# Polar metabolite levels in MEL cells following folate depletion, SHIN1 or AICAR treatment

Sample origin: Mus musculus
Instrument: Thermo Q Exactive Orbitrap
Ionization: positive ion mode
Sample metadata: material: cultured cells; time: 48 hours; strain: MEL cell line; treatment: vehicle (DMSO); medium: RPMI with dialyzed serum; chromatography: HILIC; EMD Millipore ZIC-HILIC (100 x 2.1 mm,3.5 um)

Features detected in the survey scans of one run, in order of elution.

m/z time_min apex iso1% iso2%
203.053 8.63 1.4e6 - -
238.092 8.63 1.2e6 - -
401.215 8.63 1.1e6 15 -
274.092 8.63 1.0e6 - -
183.077 8.63 9.6e5 - -
230.114 8.63 9.1e5 - -
176.092 8.63 8.7e5 - -
260.172 8.63 8.5e5 - -
244.093 8.63 8.4e5 - -
214.032 8.63 7.3e5 - -
177.051 8.63 6.8e5 - -
308.091 8.63 6.4e5 - -
360.140 8.63 6.4e5 14 -
118.050 8.63 6.3e5 - -
236.113 8.63 5.4e5 - -
212.056 8.63 5.3e5 - -
226.180 8.63 5.3e5 - -
276.072 8.63 4.9e5 - -
220.095 8.63 4.9e5 - -
230.077 8.63 4.8e5 - -
163.072 8.63 4.7e5 - -
256.043 8.63 4.6e5 30 -
138.600 8.63 4.5e5 - -
265.112 8.63 4.5e5 - -
207.098 8.63 4.5e5 - -
259.093 8.63 3.3e5 - -
189.985 8.63 3.3e5 - -
268.104 8.63 3.0e5 - -
402.144 8.63 2.8e5 - -
299.037 8.63 2.8e5 - -
237.108 8.63 2.7e5 - -
373.105 8.63 2.6e5 - -
149.092 8.63 2.5e5 - -
407.023 8.63 2.4e5 - -
314.085 8.65 8.3e5 - -
191.103 8.67 6.6e5 - -
251.051 8.67 3.1e5 - -
248.113 8.67 2.8e5 - -
74.060 8.70 1.5e6 - -
107.066 8.70 1.3e6 - -
